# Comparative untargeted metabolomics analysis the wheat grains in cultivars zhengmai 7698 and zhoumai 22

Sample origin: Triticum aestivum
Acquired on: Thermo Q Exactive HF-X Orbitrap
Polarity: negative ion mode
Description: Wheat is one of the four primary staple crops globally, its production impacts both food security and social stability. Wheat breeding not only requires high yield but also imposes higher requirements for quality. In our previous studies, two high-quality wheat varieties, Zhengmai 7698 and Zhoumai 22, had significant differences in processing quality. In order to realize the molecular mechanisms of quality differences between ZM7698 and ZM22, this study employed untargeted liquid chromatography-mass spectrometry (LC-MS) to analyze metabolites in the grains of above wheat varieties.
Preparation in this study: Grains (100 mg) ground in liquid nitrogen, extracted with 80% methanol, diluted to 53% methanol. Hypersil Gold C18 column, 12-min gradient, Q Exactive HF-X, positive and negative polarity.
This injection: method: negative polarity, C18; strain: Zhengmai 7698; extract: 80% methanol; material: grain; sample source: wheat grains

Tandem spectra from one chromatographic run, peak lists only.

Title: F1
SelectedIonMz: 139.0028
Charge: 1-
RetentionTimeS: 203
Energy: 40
ms2:
- [52.6953, 100]
- [53.3413, 93]
- [110.2707, 88]

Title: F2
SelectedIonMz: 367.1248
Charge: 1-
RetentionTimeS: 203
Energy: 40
ms2:
- [214.1649, 100]
- [214.1396, 25]
- [300.9736, 23]
- [367.1292, 21]
- [170.8908, 9]
- [158.8300, 9]
- [348.4292, 7]

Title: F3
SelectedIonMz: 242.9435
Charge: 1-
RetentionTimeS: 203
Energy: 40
ms2:
- [174.9553, 100]
- [146.9603, 76]
- [118.9650, 16]

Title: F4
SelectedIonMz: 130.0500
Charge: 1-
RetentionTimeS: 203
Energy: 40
ms2:
- [62.3728, 100]
- [65.9603, 85]
- [81.1529, 82]
- [91.2885, 77]
- [86.9845, 75]

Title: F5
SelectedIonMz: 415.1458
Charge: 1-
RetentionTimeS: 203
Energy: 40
ms2:
- [300.9979, 100]
- [354.3005, 57]
- [251.1810, 55]
- [217.8095, 52]
- [103.1243, 48]
- [154.0981, 48]
- [102.9051, 46]

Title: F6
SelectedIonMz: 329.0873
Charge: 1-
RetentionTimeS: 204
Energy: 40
ms2:
- [220.1672, 100]
- [61.9877, 85]
- [59.0130, 59]
- [220.1937, 57]
- [122.0371, 48]
- [167.0363, 43]
- [89.0240, 34]
- [198.9362, 33]
- [109.9588, 33]

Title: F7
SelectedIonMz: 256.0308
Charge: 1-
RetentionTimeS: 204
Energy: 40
ms2:
- [219.8458, 100]
- [221.1530, 84]
- [166.1068, 23]
- [173.9105, 20]
- [176.2064, 19]
- [107.8649, 19]

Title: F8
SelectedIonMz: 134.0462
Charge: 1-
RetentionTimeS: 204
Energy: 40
ms2:
- [134.0465, 100]
- [62.3823, 64]
- [98.9755, 51]
- [53.0166, 50]
- [77.2651, 48]
- [67.2357, 47]
- [52.5979, 46]
- [74.6386, 45]
- [73.3061, 39]

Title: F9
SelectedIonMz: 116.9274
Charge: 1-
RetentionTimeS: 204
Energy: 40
ms2:
- [116.9287, 100]
- [100.1318, 25]
- [108.1396, 24]
- [95.0607, 22]
- [59.9872, 22]
- [61.0864, 22]
- [102.0397, 21]
- [52.9747, 21]
- [99.8706, 21]
- [86.0409, 21]

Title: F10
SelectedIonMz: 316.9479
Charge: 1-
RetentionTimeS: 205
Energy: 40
ms2:
- [112.9848, 100]
- [300.9890, 18]
- [89.0240, 16]
- [53.0805, 15]

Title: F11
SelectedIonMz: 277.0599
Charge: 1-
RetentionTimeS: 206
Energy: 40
ms2:
- [215.2508, 100]
- [179.9106, 11]
- [248.0717, 11]
- [232.0387, 10]
- [269.9415, 10]

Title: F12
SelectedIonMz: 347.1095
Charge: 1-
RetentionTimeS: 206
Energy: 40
ms2:
- [347.1102, 100]
- [172.0628, 42]
- [300.9863, 22]
- [295.9740, 13]
- [218.7830, 13]
- [286.0731, 12]

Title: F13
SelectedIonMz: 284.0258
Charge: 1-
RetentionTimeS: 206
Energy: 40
ms2:
- [217.1358, 100]
- [256.0306, 56]
- [142.9473, 34]
- [114.9511, 26]
- [98.9561, 19]
- [64.9792, 11]
- [60.9883, 11]

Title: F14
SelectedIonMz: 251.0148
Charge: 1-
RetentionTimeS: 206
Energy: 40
ms2:
- [215.8817, 100]
- [183.0265, 55]
- [183.0131, 15]
- [121.0270, 13]
- [100.0494, 11]
- [178.9335, 11]
- [236.9317, 10]
- [159.0805, 10]
- [90.9719, 10]
- [109.0071, 10]

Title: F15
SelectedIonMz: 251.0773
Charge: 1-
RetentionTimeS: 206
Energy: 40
ms2:
- [215.1495, 100]
- [215.1764, 55]
- [183.0293, 49]
- [194.9283, 21]
- [251.0801, 17]
- [121.0267, 16]
- [59.0128, 14]
- [173.0245, 13]
- [101.0799, 13]

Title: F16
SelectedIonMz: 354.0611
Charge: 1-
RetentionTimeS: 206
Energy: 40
ms2:
- [215.1620, 100]
- [301.0009, 74]
- [215.1209, 59]
- [266.2054, 58]

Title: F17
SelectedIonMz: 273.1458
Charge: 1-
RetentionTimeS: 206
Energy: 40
ms2:
- [215.0341, 100]
- [227.0672, 86]
- [215.0598, 21]
- [184.0617, 15]
- [100.0400, 12]
- [245.2710, 11]
- [204.8952, 10]
- [77.9800, 10]

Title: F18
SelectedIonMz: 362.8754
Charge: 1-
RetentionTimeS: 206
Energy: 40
ms2:
- [220.0190, 100]
- [295.1074, 68]
- [300.9963, 28]
- [227.0893, 17]

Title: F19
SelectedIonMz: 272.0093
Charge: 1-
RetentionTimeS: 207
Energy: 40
ms2:
- [217.9066, 100]
- [226.0062, 62]
- [207.9589, 20]
- [198.0095, 18]
- [135.1294, 15]
- [176.1795, 14]
- [192.8347, 14]

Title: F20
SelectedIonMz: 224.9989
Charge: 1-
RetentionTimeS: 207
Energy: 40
ms2:
- [89.0240, 100]
- [59.0131, 79]
- [179.0575, 70]
- [71.0130, 49]
- [178.9982, 43]
- [92.9956, 42]
- [153.0563, 33]

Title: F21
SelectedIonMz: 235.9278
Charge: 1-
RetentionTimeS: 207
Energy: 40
ms2:
- [218.2381, 100]
- [120.9965, 39]
- [115.0034, 34]
- [152.9970, 25]
- [168.9474, 22]

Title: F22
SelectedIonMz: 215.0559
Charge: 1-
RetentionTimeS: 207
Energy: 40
ms2:
- [126.9125, 100]
- [170.9037, 96]
- [147.0304, 52]
- [61.9876, 47]
- [71.0133, 43]
- [87.0085, 42]
- [147.0670, 41]
- [115.0037, 32]
- [142.9072, 30]
- [111.0067, 29]

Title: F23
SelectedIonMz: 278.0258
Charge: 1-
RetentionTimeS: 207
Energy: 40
ms2:
- [142.0510, 100]
- [117.1332, 61]
- [274.8911, 60]
- [142.8163, 53]

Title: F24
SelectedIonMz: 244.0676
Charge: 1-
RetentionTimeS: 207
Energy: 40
ms2:
- [216.0742, 100]
- [244.0684, 73]
- [188.0796, 39]
- [214.7969, 35]
- [215.9719, 30]
- [102.9885, 30]
- [121.0323, 30]

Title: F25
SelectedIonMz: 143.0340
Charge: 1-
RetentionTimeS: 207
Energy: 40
ms2:
- [62.3786, 100]
- [102.5377, 57]
- [98.3192, 51]
- [73.9310, 47]

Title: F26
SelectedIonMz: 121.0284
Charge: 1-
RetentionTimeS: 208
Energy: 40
ms2:
- [121.0284, 100]
- [50.0637, 7]
- [62.3732, 7]
- [61.4359, 7]
- [57.7970, 7]
- [106.8159, 6]
- [60.1220, 6]
- [66.6610, 6]

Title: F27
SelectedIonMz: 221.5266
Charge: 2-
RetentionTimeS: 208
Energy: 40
ms2:
- [192.9285, 100]
- [216.9688, 90]
- [174.9205, 52]
- [216.9960, 44]
- [300.9830, 36]
- [101.0238, 25]
- [206.0246, 24]
- [92.9954, 22]
- [89.0241, 21]
- [158.9240, 20]

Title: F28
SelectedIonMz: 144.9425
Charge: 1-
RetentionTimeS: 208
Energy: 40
ms2:
- [76.6034, 100]
- [135.8420, 99]
- [79.0866, 95]
- [53.6959, 92]
- [140.5989, 91]
- [135.5146, 91]
- [71.0088, 90]

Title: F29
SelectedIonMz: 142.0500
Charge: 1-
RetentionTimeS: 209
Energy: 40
ms2:
- [62.3760, 100]
- [88.3067, 81]
- [69.6664, 73]
- [80.8048, 68]

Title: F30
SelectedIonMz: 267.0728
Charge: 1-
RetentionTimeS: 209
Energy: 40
ms2:
- [215.0389, 100]
- [267.0764, 65]
- [135.0307, 55]
- [135.0507, 21]
- [134.0479, 21]
- [151.0262, 15]
- [198.9373, 12]
- [108.0200, 9]
- [142.1753, 8]
- [215.9743, 8]

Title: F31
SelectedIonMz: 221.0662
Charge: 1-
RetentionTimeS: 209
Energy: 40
ms2:
- [214.1451, 100]
- [192.9279, 71]
- [214.1716, 52]
- [174.9203, 29]
- [176.9355, 20]
- [221.0682, 17]
- [202.9138, 17]
- [120.9404, 11]
- [149.1702, 10]
- [95.8646, 10]

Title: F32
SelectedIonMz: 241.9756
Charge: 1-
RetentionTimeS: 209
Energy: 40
ms2:
- [78.9585, 100]
- [197.9875, 77]
- [168.0443, 44]
- [103.9204, 29]
- [82.1180, 24]
- [58.9462, 23]
- [215.9035, 21]

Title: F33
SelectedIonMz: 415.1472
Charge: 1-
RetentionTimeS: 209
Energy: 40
ms2:
- [300.9979, 100]
- [312.6854, 73]
- [169.8174, 67]
- [182.8969, 62]
- [85.9717, 58]

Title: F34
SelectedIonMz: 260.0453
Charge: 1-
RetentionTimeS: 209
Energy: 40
ms2:
- [260.0456, 100]
- [130.0867, 57]
- [232.0525, 20]
- [230.0366, 19]
- [216.9244, 12]
- [253.8356, 12]

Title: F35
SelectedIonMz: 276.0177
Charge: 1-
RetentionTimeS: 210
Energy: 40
ms2:
- [186.0217, 100]
- [248.0228, 77]
- [217.1864, 56]
- [102.9489, 29]
- [232.0308, 21]
- [103.9202, 19]
- [230.0145, 18]
- [181.8990, 13]
- [229.8769, 12]
- [204.0340, 11]

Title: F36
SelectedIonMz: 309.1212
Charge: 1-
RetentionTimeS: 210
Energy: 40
ms2:
- [146.0830, 100]
- [301.0020, 73]
- [59.0131, 54]
- [254.2885, 46]
- [159.9008, 44]
- [225.9144, 41]
- [211.1652, 40]
- [280.9459, 38]

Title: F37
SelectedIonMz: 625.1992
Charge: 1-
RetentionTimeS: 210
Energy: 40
ms2:
- [221.5521, 100]
- [221.5303, 55]
- [105.3753, 49]
- [51.8398, 44]
- [221.5770, 44]
- [412.6695, 42]
- [602.9872, 42]
- [279.9030, 41]
- [62.4080, 41]
- [51.7973, 37]

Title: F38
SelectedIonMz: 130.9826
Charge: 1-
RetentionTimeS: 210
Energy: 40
ms2:
- [62.4521, 100]
- [104.5730, 87]
- [73.0199, 72]
- [70.8000, 71]
- [51.8597, 67]

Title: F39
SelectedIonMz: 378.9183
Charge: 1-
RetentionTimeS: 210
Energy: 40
ms2:
- [215.1752, 100]
- [300.9991, 25]
- [174.9571, 20]
- [146.9612, 13]
- [341.1122, 12]
- [100.0584, 8]
- [91.1151, 8]
- [177.8233, 8]

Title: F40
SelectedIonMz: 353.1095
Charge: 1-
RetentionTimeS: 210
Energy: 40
ms2:
- [215.1841, 100]
- [215.1438, 99]
- [295.1036, 79]
- [300.9867, 71]
- [59.0129, 56]
- [206.1079, 48]
- [89.0696, 45]
- [87.0264, 45]

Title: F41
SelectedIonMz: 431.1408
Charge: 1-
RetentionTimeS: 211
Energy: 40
ms2:
- [217.7729, 100]
- [301.0026, 31]
- [89.0238, 29]
- [216.9453, 15]
- [320.9142, 15]
- [228.0470, 13]
- [300.9668, 12]
- [135.9360, 12]
- [50.9482, 12]

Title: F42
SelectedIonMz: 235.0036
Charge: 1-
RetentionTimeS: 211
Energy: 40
ms2:
- [148.0416, 100]
- [194.9877, 85]
- [232.9021, 73]
- [170.9883, 67]
- [201.1123, 65]
- [131.0909, 61]
- [93.0649, 57]

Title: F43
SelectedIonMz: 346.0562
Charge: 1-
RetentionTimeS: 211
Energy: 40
ms2:
- [78.9579, 100]
- [300.9997, 82]
- [96.9693, 36]
- [134.0480, 25]
- [291.9889, 24]
- [179.2138, 21]
- [139.0345, 19]

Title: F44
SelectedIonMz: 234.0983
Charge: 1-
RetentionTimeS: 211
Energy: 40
ms2:
- [234.1001, 100]
- [158.0836, 56]
- [101.9244, 48]
- [99.9751, 26]

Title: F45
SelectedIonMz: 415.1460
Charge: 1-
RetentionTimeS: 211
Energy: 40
ms2:
- [129.1178, 100]
- [378.9113, 100]
- [152.0212, 94]
- [153.0453, 88]

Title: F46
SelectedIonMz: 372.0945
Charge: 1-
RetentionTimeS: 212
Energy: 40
ms2:
- [218.4538, 100]
- [218.4282, 47]
- [62.3507, 36]
- [247.3614, 25]
- [372.0977, 25]
- [300.9988, 25]
- [118.7568, 24]
- [70.6361, 20]

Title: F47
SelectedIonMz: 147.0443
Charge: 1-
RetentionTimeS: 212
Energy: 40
ms2:
- [62.3873, 100]
- [70.6049, 87]
- [113.6809, 87]
- [57.3291, 83]
- [94.9670, 80]
- [75.1682, 79]
- [82.0085, 75]
- [68.5751, 72]
- [61.2778, 68]

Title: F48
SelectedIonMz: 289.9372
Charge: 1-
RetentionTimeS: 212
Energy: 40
ms2:
- [214.4797, 100]
- [62.4124, 13]
- [62.4154, 10]
- [56.4805, 9]
- [117.1939, 9]
- [62.5998, 8]
- [106.2400, 8]
- [161.8969, 8]
- [97.9972, 7]
- [71.0106, 7]

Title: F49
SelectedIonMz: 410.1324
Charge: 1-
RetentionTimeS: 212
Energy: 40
ms2:
- [143.0354, 100]
- [301.0038, 71]
- [88.9522, 45]
- [171.0137, 45]
- [153.8640, 42]

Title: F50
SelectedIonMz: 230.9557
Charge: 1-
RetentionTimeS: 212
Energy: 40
ms2:
- [184.9498, 100]
- [140.9597, 30]
- [156.9545, 29]
- [230.9593, 8]

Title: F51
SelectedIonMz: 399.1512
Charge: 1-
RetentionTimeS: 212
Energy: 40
ms2:
- [237.1000, 100]
- [101.0241, 86]
- [59.0128, 85]
- [149.9541, 66]
- [207.2530, 60]

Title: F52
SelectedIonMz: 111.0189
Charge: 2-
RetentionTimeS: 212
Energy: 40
ms2:
- [216.0314, 100]
- [216.0563, 30]
- [62.3888, 16]
- [95.4123, 15]
- [103.8543, 14]
- [65.1538, 13]
- [84.8673, 13]
- [83.4756, 12]
- [69.7338, 12]
- [59.9741, 11]

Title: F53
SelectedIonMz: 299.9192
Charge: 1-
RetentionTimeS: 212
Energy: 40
ms2:
- [176.8472, 100]
- [72.0821, 100]
- [181.7891, 97]

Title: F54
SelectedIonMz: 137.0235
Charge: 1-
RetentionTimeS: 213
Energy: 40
ms2:
- [62.4353, 100]
- [62.4624, 43]
- [74.7287, 38]
- [131.4868, 38]
- [118.5058, 37]
- [128.3380, 37]
- [122.0235, 37]
- [67.8370, 36]
- [62.5072, 32]

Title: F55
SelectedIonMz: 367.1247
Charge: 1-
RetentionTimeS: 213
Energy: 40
ms2:
- [217.2600, 100]
- [300.9924, 46]
- [367.1261, 41]
- [159.1693, 21]
- [233.7628, 20]

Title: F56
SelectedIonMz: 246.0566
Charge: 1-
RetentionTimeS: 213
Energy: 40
ms2:
- [217.4685, 100]
- [246.0597, 31]
- [62.3740, 16]
- [140.6616, 15]
- [120.2666, 13]
- [89.8028, 11]

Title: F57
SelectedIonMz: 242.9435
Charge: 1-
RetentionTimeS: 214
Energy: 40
ms2:
- [174.9555, 100]
- [146.9604, 73]
- [118.9655, 16]

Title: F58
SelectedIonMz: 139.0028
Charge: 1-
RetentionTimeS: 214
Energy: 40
ms2:
- [108.1684, 100]
- [106.8586, 91]

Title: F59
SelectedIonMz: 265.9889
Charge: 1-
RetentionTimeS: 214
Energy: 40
ms2:
- [134.0462, 100]
- [150.0410, 26]
- [219.8479, 12]
- [133.0160, 8]
- [219.9855, 6]
- [130.0878, 6]
- [107.0362, 4]
- [237.9953, 4]

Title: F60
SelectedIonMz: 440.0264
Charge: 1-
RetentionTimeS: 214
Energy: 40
ms2:
- [214.1749, 100]
- [440.0294, 57]
- [214.2162, 44]
- [300.9785, 39]
- [403.3664, 37]
- [347.3239, 32]
